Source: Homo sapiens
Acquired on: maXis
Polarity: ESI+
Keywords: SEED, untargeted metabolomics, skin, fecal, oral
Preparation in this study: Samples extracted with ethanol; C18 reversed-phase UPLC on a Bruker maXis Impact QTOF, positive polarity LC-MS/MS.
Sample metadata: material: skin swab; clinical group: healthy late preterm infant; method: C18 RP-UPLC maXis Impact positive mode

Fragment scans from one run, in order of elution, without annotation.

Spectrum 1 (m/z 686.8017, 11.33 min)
MZ;Int.
686.803;100
680.471;3
679.459;3
621.421;3
612.916;3
525.859;2
525.350;3
505.332;3
496.331;3
467.313;5
447.297;3
438.795;3
438.291;5
409.767;3
409.269;3
389.251;3
380.752;4
380.250;4
337.108;3
313.202;3
186.128;4
157.106;5

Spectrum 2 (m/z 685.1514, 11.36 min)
MZ;Int.
679.466;71
641.439;30
621.422;56
563.378;50
554.372;35
525.358;32
505.329;65
496.836;42
496.327;65
467.818;87
467.314;36
447.295;72
438.288;100
429.283;32
409.771;37
409.269;70
389.253;55
380.249;37
371.251;33
233.177;29
186.123;34
117.091;36

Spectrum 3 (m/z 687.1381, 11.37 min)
MZ;Int.
687.137;100
679.462;5
622.424;2
621.420;3
583.396;2
563.377;3
554.375;2
525.353;2
506.342;2
505.337;3
503.325;2
496.334;4
467.811;2
467.311;5
447.297;4
438.295;2
409.271;3
389.254;5
380.247;4
351.725;2
351.228;2
117.091;2

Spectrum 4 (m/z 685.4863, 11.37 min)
MZ;Int.
680.461;32
679.462;66
621.430;38
612.418;29
564.374;21
563.384;33
525.340;27
505.342;41
496.337;52
467.315;84
447.297;100
438.291;90
409.768;27
409.269;55
389.250;49
380.248;45
371.242;22
351.220;20
342.219;25
337.110;33
313.202;21
117.093;34

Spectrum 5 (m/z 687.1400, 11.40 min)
MZ;Int.
687.138;100
679.456;4
621.415;2
563.379;3
525.351;2
505.336;3
496.836;2
496.332;3
467.811;2
467.312;4
447.296;4
438.291;4
410.271;1
409.772;1
409.270;4
389.256;3
380.748;2
380.250;3
371.241;2
313.200;1
175.135;2
157.106;1

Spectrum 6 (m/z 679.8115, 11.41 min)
MZ;Int.
677.450;9
677.414;10
621.422;9
563.378;17
525.357;11
505.341;13
496.833;9
496.333;16
467.811;10
467.315;16
447.296;27
438.790;14
438.292;24
409.268;13
389.251;16
380.248;14
366.142;24
365.139;100
351.226;10
337.107;50
313.202;9
117.092;11

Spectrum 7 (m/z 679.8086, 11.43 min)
MZ;Int.
621.419;11
554.373;9
525.353;11
505.335;19
496.834;9
496.333;23
467.803;8
467.310;21
447.296;23
438.794;9
438.293;20
409.271;28
389.255;13
380.249;19
366.141;20
365.139;100
351.728;8
338.108;11
337.109;47
313.208;10
186.127;9
117.093;14

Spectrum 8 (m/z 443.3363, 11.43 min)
MZ;Int.
443.339;100
441.329;11
399.239;4
389.168;9
315.099;6

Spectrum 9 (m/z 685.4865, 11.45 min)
MZ;Int.
679.459;90
621.423;60
583.389;27
563.380;57
554.375;35
525.358;34
505.337;64
496.826;26
496.330;54
467.811;39
467.308;100
447.295;96
438.793;40
438.290;62
409.772;34
409.272;64
389.254;48
380.248;49
351.227;32
313.203;30
175.133;34
117.093;40

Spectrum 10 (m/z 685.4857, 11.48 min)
MZ;Int.
680.464;44
679.465;84
621.423;63
563.383;72
525.352;55
505.340;50
496.835;38
496.330;54
467.818;42
467.313;86
447.295;87
438.793;32
438.292;100
409.772;50
409.268;70
389.253;81
380.248;77
351.224;37
331.212;32
186.124;41
175.134;36
117.094;60

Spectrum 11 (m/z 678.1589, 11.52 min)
MZ;Int.
621.424;7
525.855;6
525.349;10
505.330;10
496.831;6
496.332;12
467.813;13
467.312;17
447.295;17
438.797;10
438.288;20
409.770;12
409.268;19
389.254;15
380.250;14
366.141;19
365.139;100
338.113;10
337.108;50
186.125;7
175.132;6
117.093;11

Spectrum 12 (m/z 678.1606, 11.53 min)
MZ;Int.
554.374;7
525.849;7
525.356;11
505.334;13
496.831;11
496.331;22
467.816;9
467.313;19
447.297;19
438.793;12
438.289;27
409.775;11
409.269;22
389.258;16
380.249;20
366.142;24
365.139;100
351.231;10
338.111;15
337.108;53
175.132;11
117.091;8

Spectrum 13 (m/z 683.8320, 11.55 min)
MZ;Int.
680.464;35
679.461;95
621.423;51
563.381;58
525.851;50
525.353;48
505.337;66
496.829;42
496.332;95
467.815;64
467.313;92
447.294;95
439.293;31
438.794;43
438.288;100
409.269;72
389.253;67
380.250;68
366.143;33
337.108;39
313.199;32
117.093;50

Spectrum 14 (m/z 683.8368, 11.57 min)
MZ;Int.
680.468;42
679.460;66
621.417;81
563.380;39
525.351;50
505.338;59
496.327;49
467.309;76
447.296;95
438.794;47
438.291;98
409.772;50
409.269;100
389.253;73
380.242;64
366.141;53
365.138;67
351.229;43
338.105;39
331.212;53
175.136;44
117.090;44

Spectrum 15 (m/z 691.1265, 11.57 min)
MZ;Int.
688.813;5
688.477;12
688.141;41
687.807;76
687.473;100
687.140;15
679.461;3
621.414;3

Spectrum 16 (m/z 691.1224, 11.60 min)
MZ;Int.
688.809;5
688.480;17
688.141;32
687.810;79
687.472;100
687.141;16
686.806;4
679.461;3

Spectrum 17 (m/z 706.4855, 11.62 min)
MZ;Int.
706.485;100
679.460;3
621.418;3
563.381;7
554.375;3
525.354;2
505.341;3
467.317;4
447.296;4
438.284;4
409.266;5
408.260;2
389.257;2
380.745;3
380.252;5
366.138;8
365.138;56
351.224;3
313.198;2
175.130;2
157.107;3
117.095;2

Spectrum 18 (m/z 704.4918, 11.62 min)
MZ;Int.
679.468;7
621.420;6
563.382;13
554.378;6
505.325;7
496.324;8
467.311;13
448.304;6
447.298;10
438.297;11
409.271;5
389.253;9
380.248;8
379.236;6
366.143;12
365.139;100
351.226;5
186.122;8
117.092;15

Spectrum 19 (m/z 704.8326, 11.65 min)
MZ;Int.
679.465;7
622.429;7
621.429;7
563.380;9
554.370;7
525.861;7
525.359;10
505.333;12
496.336;18
467.810;9
467.311;13
447.296;11
438.788;8
438.293;15
409.773;7
409.270;15
389.258;9
380.752;9
380.247;8
366.139;21
365.139;100
117.094;7

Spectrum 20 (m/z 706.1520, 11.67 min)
MZ;Int.
706.152;100
679.458;6
621.423;4
563.374;3
554.879;2
554.381;3
525.355;3
505.334;4
496.831;3
496.335;4
467.813;3
467.311;5
447.294;6
438.290;6
409.268;4
389.252;5
380.250;3
371.242;2
366.139;4
365.140;24
351.229;2
117.093;3

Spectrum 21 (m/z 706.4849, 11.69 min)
MZ;Int.
706.486;100
679.462;3
622.428;2
621.412;2
563.378;3
505.338;3
496.332;2
467.817;3
467.313;4
447.296;5
438.289;5
409.775;3
409.270;5
389.257;3
380.247;4
371.243;2
366.141;4
365.140;15
351.224;2
186.124;3
175.136;2
117.091;2

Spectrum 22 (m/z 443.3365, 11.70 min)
MZ;Int.
443.337;100
441.324;6
399.244;3
389.175;7
259.035;4
179.071;9

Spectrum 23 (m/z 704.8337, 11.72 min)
MZ;Int.
679.461;29
621.423;15
583.395;15
563.376;21
554.373;20
505.334;41
496.835;16
496.332;25
467.811;15
467.311;37
447.299;24
438.790;17
438.291;44
409.769;20
409.268;44
389.253;25
380.246;14
366.138;19
365.138;100
186.124;20
175.135;16
117.092;20

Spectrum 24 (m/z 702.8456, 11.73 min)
MZ;Int.
679.463;62
621.424;36
563.382;33
554.371;54
525.854;33
525.352;44
505.337;56
496.829;37
496.332;59
467.814;46
467.312;100
447.297;70
438.795;78
438.291;77
409.772;42
409.267;96
389.252;58
380.753;37
380.250;46
365.140;82
351.227;34
157.105;39

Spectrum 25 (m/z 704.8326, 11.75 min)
MZ;Int.
679.465;39
621.423;29
563.377;25
525.851;18
525.350;26
505.337;29
496.833;19
496.333;33
467.810;27
467.310;47
447.294;47
438.792;24
438.293;37
409.768;18
409.270;33
389.252;29
380.246;32
371.241;19
366.142;21
365.138;100
351.225;31
117.092;25

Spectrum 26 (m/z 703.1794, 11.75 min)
MZ;Int.
679.459;37
621.418;28
583.391;22
554.367;22
525.854;24
525.356;34
505.336;46
496.330;31
467.811;25
467.312;43
447.296;36
438.289;38
409.767;33
409.267;41
389.251;34
380.747;23
380.247;39
365.139;100
351.229;25
175.135;25
157.106;27
117.092;26

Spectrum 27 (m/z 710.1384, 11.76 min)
MZ;Int.
707.824;8
707.489;26
707.153;59
706.820;100
706.484;100
706.151;9
366.141;3
365.138;15

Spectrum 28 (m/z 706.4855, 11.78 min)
MZ;Int.
706.485;100
680.463;1
679.462;4
621.419;3
563.378;3
525.349;3
505.336;3
496.835;2
496.332;3
467.815;2
467.312;4
447.294;4
438.290;4
409.269;3
389.254;3
380.749;2
380.246;3
365.137;10
351.227;2
186.126;1
175.136;2
117.094;1

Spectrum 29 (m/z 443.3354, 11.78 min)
MZ;Int.
443.336;100
441.322;7
399.226;4
389.180;6
315.099;8
259.037;10

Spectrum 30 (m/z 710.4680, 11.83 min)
MZ;Int.
707.820;8
707.486;31
707.155;69
706.819;100
706.483;20
366.140;6
365.138;19
